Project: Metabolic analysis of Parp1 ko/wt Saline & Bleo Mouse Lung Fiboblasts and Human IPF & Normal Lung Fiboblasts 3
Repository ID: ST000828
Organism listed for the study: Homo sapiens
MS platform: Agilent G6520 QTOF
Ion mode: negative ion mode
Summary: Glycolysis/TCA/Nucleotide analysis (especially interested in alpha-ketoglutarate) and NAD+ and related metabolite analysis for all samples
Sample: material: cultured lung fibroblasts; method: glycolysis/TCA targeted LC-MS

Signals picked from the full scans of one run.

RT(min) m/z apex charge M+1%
33.61 277.043 5.2e2 - -
33.63 183.003 9.0e2 - -
33.63 603.956 8.4e2 - -
33.63 262.062 7.2e2 - -
33.63 968.997 6.6e2 - -
33.63 989.009 6.1e2 - -
33.63 181.003 5.5e2 - -
33.64 339.034 6.3e2 - -
33.64 599.600 5.2e2 - -
33.66 250.042 7.2e2 - -
33.66 271.156 6.7e2 - -
33.68 174.991 7.8e2 - -
33.69 171.101 1.0e3 - -
33.69 253.219 1.0e3 - -
33.69 112.983 5.5e2 - -
33.71 152.931 7.0e2 - -
33.71 608.602 5.0e2 - -
33.72 599.104 5.4e2 - -
33.72 92.927 5.1e2 - -
33.74 305.247 7.4e2 - -
33.74 330.919 7.2e2 - -
33.76 157.084 5.5e2 - -
33.76 187.094 4.9e2 - -
33.77 312.911 7.4e2 - -
33.77 242.176 6.2e2 - -
33.77 347.086 5.5e2 - -
33.77 608.098 5.1e2 - -
33.81 435.081 8.4e2 - -
33.81 130.086 5.5e2 - -
33.81 1015.992 5.2e2 - -
33.82 999.016 7.8e2 - -
33.82 897.013 7.4e2 - -
33.82 276.046 5.7e2 - -
33.84 312.905 4.9e2 - -
33.86 92.927 5.7e2 - -
33.87 796.027 8.0e2 - -
33.89 150.934 1.0e3 - -
33.89 325.017 1.0e3 - -
33.89 183.007 8.8e2 - -
33.91 258.920 9.7e2 - -
33.91 286.100 6.4e2 - -
33.91 242.216 5.2e2 - -
33.92 173.955 5.4e2 - -
33.94 262.061 7.5e2 - -
33.94 329.094 6.5e2 - -
33.94 380.981 5.6e2 - -
33.96 195.034 6.7e2 - -
33.96 271.158 5.4e2 - -
33.96 286.912 4.8e2 - -
33.97 199.166 7.7e2 - -
33.97 183.003 7.1e2 - -
33.97 725.515 6.2e2 - -
33.97 312.908 5.1e2 - -
33.99 225.078 7.8e2 - -
33.99 757.984 6.1e2 - -
34.01 271.085 9.1e2 - -
34.01 113.020 6.6e2 - -
34.01 223.019 6.5e2 - -
34.01 142.021 4.9e2 - -
34.02 305.021 9.8e2 - -
34.04 269.247 7.2e2 - -
34.04 608.106 6.6e2 - -
34.04 725.522 6.6e2 - -
34.04 130.088 5.7e2 - -
34.06 183.005 9.0e2 - -
34.06 481.963 8.7e2 - -
34.06 242.175 8.2e2 - -
34.06 1036.062 6.1e2 - -
34.06 152.932 5.8e2 - -
34.06 984.996 5.8e2 - -
34.06 286.104 5.8e2 - -
34.06 839.999 5.7e2 - -
34.06 347.090 5.2e2 - -
34.06 249.978 5.1e2 - -
34.07 276.050 8.0e2 - -
34.07 330.922 5.5e2 - -
34.09 195.031 7.3e2 - -
34.09 256.994 5.2e2 - -
34.11 211.066 9.4e2 - -
34.11 192.957 5.0e2 - -
34.12 250.037 7.7e2 - -
34.12 1176.239 7.3e2 - -
34.12 347.014 6.2e2 - -
34.12 195.808 6.0e2 - -
34.12 181.003 5.7e2 - -
34.12 608.098 5.4e2 - -
34.12 112.986 4.9e2 - -
34.16 312.906 5.8e2 - -
34.16 388.127 5.7e2 - -
34.16 185.152 5.1e2 - -
34.17 197.806 5.8e2 - -
34.19 293.175 6.0e2 - -
34.19 116.071 5.3e2 - -
34.22 250.040 8.4e2 - -
34.22 176.894 7.1e2 - -
34.22 322.963 6.2e2 - -
34.22 211.060 5.3e2 - -
34.24 232.925 8.1e2 - -
34.24 152.930 6.1e2 - -
34.24 195.908 5.6e2 - -
34.26 112.984 6.4e2 - -
34.26 345.009 5.4e2 - -
34.29 137.892 8.5e2 - -
34.29 138.018 7.0e2 - -
34.29 982.282 6.2e2 - -
34.29 196.905 5.1e2 - -
34.29 195.027 5.0e2 - -
34.30 357.930 9.2e2 - -
34.30 130.087 5.9e2 - -
34.32 423.091 1.0e3 - -
34.32 177.039 1.0e3 - -
34.32 174.990 9.3e2 - -
34.32 329.091 7.3e2 - -
34.32 330.920 6.0e2 - -
34.32 339.029 6.0e2 - -
34.32 449.095 4.9e2 - -
34.34 152.934 6.5e2 - -
34.34 347.007 6.4e2 - -
34.34 969.013 6.3e2 - -
34.35 195.905 8.7e2 - -
34.39 450.101 6.5e2 - -
34.39 113.019 5.4e2 - -
34.40 311.164 8.8e2 - -
34.42 269.238 6.0e2 - -
34.44 347.089 8.0e2 - -
34.44 388.127 5.6e2 - -
34.45 339.027 6.4e2 - -
34.45 388.134 5.4e2 - -
34.45 1036.050 5.0e2 - -
34.47 152.930 5.5e2 - -
34.47 197.805 5.1e2 - -
34.50 176.990 8.7e2 - -
34.50 195.032 7.8e2 - -
34.50 242.217 6.6e2 - -
34.50 209.932 5.2e2 - -
34.54 277.047 7.1e2 - -
34.54 286.913 6.7e2 - -
34.54 984.994 5.1e2 - -
34.55 269.248 6.4e2 - -
34.59 196.904 6.6e2 - -
34.60 1036.062 5.2e2 - -
34.62 347.086 6.2e2 - -
34.62 724.483 5.3e2 - -
34.64 209.067 7.6e2 - -
34.64 828.987 6.8e2 - -
34.64 157.084 5.3e2 - -
34.64 387.012 5.1e2 - -
34.64 1010.026 4.9e2 - -
34.65 137.889 8.1e2 - -
34.65 989.002 5.2e2 - -
34.67 121.030 9.7e2 - -
34.69 117.014 6.1e2 - -
34.69 195.808 5.7e2 - -
34.70 235.181 1.0e3 - -
34.70 449.098 4.9e2 - -
34.72 265.142 7.5e2 - -
34.72 345.011 6.4e2 - -
34.72 388.131 5.7e2 - -
34.74 265.146 6.6e2 - -
34.74 347.092 5.2e2 - -
34.75 232.922 8.1e2 - -
34.75 195.029 6.4e2 - -
34.77 176.985 9.7e2 - -
34.80 969.004 5.9e2 - -
34.80 340.992 5.0e2 - -
34.82 225.077 7.2e2 - -
34.82 197.809 5.3e2 - -
34.85 1010.009 5.2e2 - -
34.88 757.987 6.5e2 - -
34.88 92.926 5.5e2 - -
34.88 211.066 5.4e2 - -
34.90 281.250 1.0e3 - -
34.92 325.016 8.0e2 - -
